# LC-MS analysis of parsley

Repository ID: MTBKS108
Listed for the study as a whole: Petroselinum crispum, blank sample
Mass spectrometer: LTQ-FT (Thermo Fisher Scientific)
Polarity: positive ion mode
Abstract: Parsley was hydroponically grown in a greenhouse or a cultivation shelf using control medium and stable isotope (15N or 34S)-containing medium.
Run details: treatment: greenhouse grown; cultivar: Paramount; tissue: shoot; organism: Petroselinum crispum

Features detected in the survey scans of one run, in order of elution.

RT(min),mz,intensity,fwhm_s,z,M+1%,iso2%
83.35,526.1979,3.4e4,16,-,-,-
83.38,183.0863,3.6e4,20,-,-,-
83.41,581.5775,3.8e4,10,-,-,-
83.41,526.1902,3.6e4,14,-,-,-
83.48,454.2841,3.0e4,22,1,27,-
83.55,907.5785,8.8e4,18,1,45,12
83.58,581.5997,2.9e4,14,-,-,-
83.62,183.0857,3.4e4,194,-,-,-
83.97,433.2582,9.9e4,27,1,26,3
84.11,213.1481,3.0e4,26,1,21,-
84.25,213.1485,3.5e4,16,1,17,-
84.44,357.2422,3.5e4,20,1,23,-
84.75,714.4420,6.5e4,21,1,34,10
84.78,341.2110,3.3e4,21,1,25,25
84.89,496.3395,2.9e4,27,1,22,-
85.57,814.5308,3.1e4,26,-,-,-
85.93,480.3082,5.5e4,38,-,-,-
86.03,746.4681,4.5e4,27,1,47,9
86.10,207.1015,6.8e4,13,1,12,-
86.21,534.3632,9.6e4,23,1,25,4
86.28,565.1547,2.8e4,10,1,24,-
86.48,618.2330,1.2e5,18,1,33,6
86.48,318.1334,7.3e4,22,1,20,-
86.51,601.2068,5.9e4,18,1,37,6
86.51,233.0444,5.0e4,22,1,12,-
86.89,991.6726,7.0e4,24,1,57,16
86.89,183.0863,3.6e4,38,-,-,-
86.96,496.3293,4.7e4,32,1,30,-
86.99,522.2827,3.1e4,50,1,28,-
87.18,203.0332,2.9e4,10,-,-,-
87.25,622.3464,3.3e4,18,1,33,-
87.32,581.5701,2.9e4,21,-,-,-
87.42,541.1854,1.1e5,22,1,37,7
87.46,558.2120,3.0e4,24,1,35,-
87.49,203.0337,1.3e5,16,1,13,-
87.49,203.0330,7.1e4,8,1,24,-
87.49,581.5850,3.9e4,12,-,-,-
87.49,650.0016,3.6e4,14,-,-,-
87.49,843.0979,3.5e4,46,-,-,-
87.49,526.1970,3.5e4,12,-,-,-
87.49,183.0861,3.3e4,26,-,-,-
87.49,695.2031,2.9e4,18,2,88,-
87.49,480.4408,2.7e4,23,-,-,-
87.53,568.1444,2.8e4,18,2,64,-
87.53,650.0069,2.8e4,18,-,-,-
87.59,581.5960,2.8e4,18,-,-,-
87.69,284.2008,6.4e4,24,1,20,-
87.69,485.3412,3.7e4,17,1,39,-
87.78,183.0858,3.2e4,98,-,-,-
87.81,522.3553,8.9e4,28,-,-,-
87.85,578.3205,8.3e4,20,1,16,18
88.27,183.0861,3.7e4,155,-,-,-
88.42,357.2423,7.6e4,19,1,23,-
88.52,436.2328,5.7e4,21,1,24,-
88.52,419.2064,3.5e4,21,1,21,-
89.17,490.2680,1.2e5,22,1,15,10
89.28,327.2712,2.8e4,144,-,-,-
89.39,277.1433,1.3e5,22,1,14,-
89.39,658.4160,5.5e4,26,1,35,8
89.60,183.0863,3.3e4,73,-,-,-
89.75,522.3553,1.2e5,39,1,27,4
90.00,446.2419,5.9e4,20,1,18,9
90.21,504.2839,3.2e4,20,1,14,10
90.43,510.3636,3.0e4,22,1,25,-
90.47,183.0861,3.0e4,11,-,-,-
90.79,235.1691,3.5e4,9,-,-,-
90.90,235.1693,5.1e4,19,1,16,-
90.90,373.1774,4.0e4,21,1,24,9
90.90,357.2035,3.5e4,24,1,25,-
91.18,726.4420,7.0e4,22,1,38,8
91.56,183.0863,2.7e4,71,-,-,-
91.68,618.4278,1.1e5,18,1,40,10
91.72,601.4254,3.3e4,20,1,50,-
91.94,853.4942,4.6e4,51,1,45,13
92.27,327.2713,3.0e4,90,-,-,-
92.45,414.2096,3.5e4,22,1,25,5
92.53,684.4319,4.9e4,18,1,34,8
93.91,398.1962,5.3e4,22,1,23,-
94.06,618.4282,9.0e4,11,1,39,8
94.13,695.4370,4.2e4,33,1,40,10
94.17,730.4736,1.3e5,31,1,37,9
94.17,617.4202,3.4e4,65,-,-,-
94.24,635.4310,3.9e4,50,-,-,-
94.49,279.1591,4.1e4,24,1,17,-
94.53,468.2381,4.0e4,24,1,28,-
94.82,421.2010,3.7e4,31,1,29,-
95.11,716.4587,3.0e4,41,1,40,-
95.22,704.4068,4.0e4,45,-,-,-
95.29,698.4255,4.8e4,43,1,44,11
95.33,719.3774,1.0e5,47,1,42,9
95.36,501.3578,1.3e5,28,1,31,4
95.40,703.4034,1.1e5,43,-,-,-
95.83,618.4287,6.7e4,17,1,41,7
95.86,531.3683,3.7e4,21,1,32,-
95.86,731.3772,3.1e4,26,1,40,-
95.90,693.4212,1.1e5,24,1,38,11
95.97,763.4183,7.3e4,19,1,48,13
95.97,409.1776,6.5e4,21,1,26,-
96.01,353.2111,1.2e5,21,1,20,-
97.28,826.4838,3.4e4,20,1,42,12
97.64,782.4571,1.3e5,22,1,36,6
97.64,473.3626,4.9e4,22,1,27,-
97.75,864.5264,6.4e4,20,1,62,17
98.01,759.3610,3.9e4,22,1,34,17
98.01,721.4048,3.6e4,20,1,31,15
98.26,403.2329,4.5e4,20,1,22,-
98.37,715.3346,5.3e4,23,1,37,14
98.37,677.3788,5.1e4,23,1,29,10
98.41,796.5215,7.8e4,20,1,42,11
98.41,864.5270,5.5e4,20,1,45,-
98.60,409.2738,2.9e4,26,1,26,-
98.67,633.3525,5.6e4,21,1,24,10
98.67,650.3597,3.8e4,21,1,22,10
98.71,671.3083,5.6e4,23,1,24,14
98.88,506.2544,2.8e4,19,1,30,-
99.06,589.3262,6.2e4,21,1,21,8
99.10,627.2824,8.0e4,21,1,19,13
99.10,611.3081,5.1e4,19,1,21,7
99.37,299.2007,3.9e4,14,-,-,-
99.44,938.5646,1.3e5,24,1,52,17
99.44,576.3424,6.5e4,22,1,20,12
99.44,794.5067,5.6e4,20,1,43,15
99.44,365.1993,4.8e4,22,1,14,-
99.44,820.5593,2.8e4,24,1,55,18
99.47,903.5280,2.8e4,22,-,-,-
99.54,299.2008,5.3e4,9,-,-,-
99.72,321.1730,8.1e4,21,1,7,-
99.72,546.3317,3.3e4,22,1,20,-
99.72,524.2535,3.3e4,15,-,-,-
99.75,532.3159,1.3e5,20,1,17,7
99.75,581.3997,8.7e4,60,1,43,-
99.75,483.2632,2.8e4,21,-,-,-
99.86,519.2964,7.1e4,16,-,-,-
99.99,480.2321,2.8e4,8,-,-,-
100.06,367.1969,5.6e4,18,1,19,10
100.06,613.8570,2.8e4,28,-,-,-
100.09,277.1467,6.8e4,18,1,14,-
100.09,712.4645,4.9e4,18,1,55,-
100.09,480.2277,3.0e4,12,-,-,-
100.13,938.5643,1.3e5,19,1,50,16
100.13,566.3121,6.7e4,14,1,31,-
100.13,502.3054,6.7e4,14,1,16,10
100.13,323.1704,6.2e4,12,-,-,-
100.13,583.4152,3.6e4,17,1,50,-
100.16,581.5659,4.1e4,8,-,-,-
100.16,526.1808,4.0e4,8,-,-,-
100.16,649.9850,3.6e4,10,-,-,-
100.16,815.4353,3.1e4,12,1,47,-
100.16,777.4796,2.9e4,12,1,54,-
100.22,323.1706,1.2e5,12,1,14,9
100.22,581.5490,3.7e4,10,-,-,-
100.25,431.2470,1.3e5,14,1,16,9
100.25,451.1767,1.3e5,14,1,17,12
100.25,444.2631,6.9e4,14,1,13,-
100.25,758.5059,6.0e4,20,1,42,18
100.25,458.2789,3.9e4,14,-,-,-
100.25,649.9651,3.5e4,26,-,-,-
100.25,526.1667,3.5e4,17,-,-,-
100.25,430.2398,3.4e4,14,-,-,-
100.39,1016.6057,7.0e4,13,1,46,20
100.39,651.1566,5.6e4,72,1,27,-
100.39,480.4269,2.9e4,27,-,-,-
100.46,562.3267,3.5e4,23,1,24,-
100.49,618.4290,6.9e4,13,1,44,14
100.53,526.1646,2.9e4,17,-,-,-
100.60,866.5488,3.9e4,24,-,-,-
100.60,993.5087,2.8e4,14,1,73,-
100.63,747.4093,6.0e4,24,1,42,14
100.63,526.1715,3.6e4,16,-,-,-
100.67,673.4323,5.7e4,18,1,30,-
100.70,691.4427,8.2e4,20,1,36,9
100.70,615.3883,6.3e4,52,1,44,10
100.70,731.4354,5.3e4,24,-,-,-
100.70,818.5430,3.9e4,18,1,54,-
100.70,529.3895,3.1e4,18,1,53,-
100.73,299.2006,4.5e4,18,2,41,-
100.73,581.5741,4.2e4,14,-,-,-
100.73,655.3979,3.5e4,42,1,51,-
100.73,526.1863,3.5e4,12,-,-,-
100.76,671.3716,2.8e4,38,-,-,-
100.79,949.4823,7.1e4,12,1,54,21
100.86,581.5557,3.7e4,20,-,-,-
100.89,526.1698,3.5e4,22,-,-,-
100.89,613.8582,2.9e4,25,-,-,-
100.93,721.4533,4.3e4,16,1,44,-
100.99,889.4825,6.0e4,10,1,44,-
100.99,867.5003,5.4e4,12,1,46,-
101.02,526.1782,4.0e4,54,-,-,-
101.02,649.9748,3.6e4,22,-,-,-
101.02,736.6345,2.9e4,10,-,-,-
101.09,580.3278,4.0e4,11,1,35,-
101.12,617.4211,6.4e4,11,-,-,-
101.12,728.5236,2.7e4,79,-,-,-
101.15,526.1828,4.9e4,27,-,-,-
101.15,600.4194,3.6e4,28,1,31,-
101.18,840.4368,3.1e4,18,-,-,-
101.21,823.4745,1.1e5,12,1,45,11
101.21,581.5655,5.4e4,35,-,-,-
101.21,841.4378,3.4e4,12,-,-,-
101.21,736.6440,2.9e4,14,-,-,-
